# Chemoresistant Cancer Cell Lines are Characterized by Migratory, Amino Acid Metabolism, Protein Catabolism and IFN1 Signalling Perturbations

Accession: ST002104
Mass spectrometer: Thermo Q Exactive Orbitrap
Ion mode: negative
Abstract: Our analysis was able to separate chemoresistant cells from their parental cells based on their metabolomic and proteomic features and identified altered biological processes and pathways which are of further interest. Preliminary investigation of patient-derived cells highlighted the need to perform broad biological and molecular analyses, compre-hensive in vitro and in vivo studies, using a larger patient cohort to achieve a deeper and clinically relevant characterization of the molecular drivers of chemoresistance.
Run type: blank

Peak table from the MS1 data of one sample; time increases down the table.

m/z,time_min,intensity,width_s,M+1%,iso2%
212.8447,12.84,1.7e5,15,-,-
429.8386,12.86,2.1e5,31,-,-
374.8347,12.86,1.5e5,15,-,-
118.9015,12.86,1.2e5,10,-,-
205.7955,12.86,1.2e5,5,-,-
420.8376,12.87,3.1e5,36,-,-
791.7382,12.87,1.8e5,7,-,-
392.6977,12.87,1.3e5,7,-,-
654.7861,12.90,1.8e5,15,-,-
1014.6706,12.92,1.9e5,5,-,-
226.7990,12.92,1.6e5,7,-,-
329.2689,12.92,1.4e5,6,-,-
1036.6507,12.93,1.6e5,6,-,-
557.8414,12.93,1.3e5,9,-,-
348.8874,12.95,1.4e5,15,-,-
232.7875,12.96,2.0e5,6,-,-
240.7532,12.98,1.4e5,6,-,-
388.6965,12.98,1.3e5,6,-,-
267.7475,12.99,2.6e5,68,-,-
175.0607,12.99,1.6e5,8,-,-
212.7894,13.01,1.8e5,21,-,-
440.8086,13.01,1.3e5,9,-,-
276.7133,13.02,2.5e5,64,-,-
632.7960,13.02,2.4e5,18,-,-
262.9070,13.02,2.0e5,8,-,-
123.8971,13.02,1.9e5,74,-,-
410.6283,13.04,2.1e5,38,-,-
162.9527,13.04,1.8e5,6,-,-
130.0921,13.04,1.7e5,11,-,-
139.9173,13.04,1.1e5,9,-,-
161.0453,13.05,1.7e5,15,-,-
1036.6516,13.08,1.6e5,5,-,-
226.7991,13.08,1.2e5,5,-,-
114.8880,13.10,1.4e5,8,-,-
242.8915,13.11,1.7e5,6,-,-
610.8230,13.13,2.9e5,9,-,-
223.8096,13.13,2.1e5,14,-,-
228.2044,13.13,1.5e5,19,-,-
442.8613,13.13,1.4e5,8,-,-
156.9428,13.16,4.3e5,29,-,-
121.0292,13.16,1.4e5,11,-,-
205.8117,13.17,3.5e5,18,-,-
206.9597,13.17,1.8e5,11,-,-
126.0557,13.17,1.2e5,6,-,-
87.0086,13.17,1.2e5,9,-,-
91.0399,13.19,1.9e5,40,-,-
563.5600,13.19,1.8e5,24,-,-
473.8586,13.20,2.8e5,7,-,-
176.8170,13.20,2.4e5,38,-,-
123.8977,13.20,2.2e5,35,-,-
877.7058,13.22,2.1e5,5,-,-
412.6259,13.22,1.9e5,6,-,-
171.1387,13.22,1.2e5,15,-,-
296.7803,13.23,2.3e5,16,-,-
621.8137,13.23,2.2e5,23,-,-
492.5937,13.25,4.3e5,22,-,-
202.8996,13.25,3.4e5,44,-,-
269.7452,13.25,2.0e5,19,-,-
204.8976,13.27,2.0e5,8,-,-
410.6285,13.27,1.9e5,6,-,-
140.9835,13.27,1.8e5,11,-,-
338.7146,13.27,1.5e5,9,-,-
286.8734,13.30,2.4e5,16,-,-
334.8738,13.30,2.2e5,13,-,-
124.9051,13.30,1.7e5,16,-,-
205.7986,13.30,1.7e5,9,-,-
307.7607,13.31,2.4e5,39,-,-
683.4385,13.31,1.9e5,8,-,-
158.8509,13.31,1.8e5,38,-,-
123.8975,13.33,1.6e5,18,-,-
791.7394,13.34,2.9e5,22,-,-
308.8639,13.36,3.2e5,26,-,-
262.9070,13.36,2.0e5,11,-,-
128.0714,13.36,1.8e5,78,-,-
508.8357,13.39,2.9e5,5,-,-
121.0292,13.39,1.6e5,6,-,-
164.0713,13.40,3.1e5,40,-,-
180.8126,13.40,1.9e5,23,-,-
356.8600,13.40,1.6e5,7,-,-
269.7449,13.42,1.6e5,10,-,-
173.0065,13.42,1.5e5,9,-,-
134.9728,13.42,1.5e5,25,-,-
182.9231,13.42,1.3e5,10,-,-
374.8349,13.43,3.3e5,32,-,-
313.7338,13.43,1.5e5,5,-,-
89.0271,13.43,1.4e5,8,-,-
844.7229,13.45,3.3e5,5,-,-
121.0405,13.45,2.9e5,35,-,-
292.7840,13.45,2.8e5,14,-,-
123.8978,13.45,1.8e5,8,-,-
228.2044,13.45,1.8e5,9,-,-
124.9051,13.45,1.6e5,5,-,-
358.9076,13.45,1.5e5,5,-,-
272.9059,13.45,1.4e5,12,-,-
478.6243,13.45,1.3e5,5,-,-
176.0713,13.46,3.0e5,18,-,-
599.8323,13.48,2.4e5,8,-,-
178.8148,13.49,3.9e5,16,-,-
143.9911,13.49,1.9e5,5,-,-
334.9183,13.51,4.5e5,18,-,-
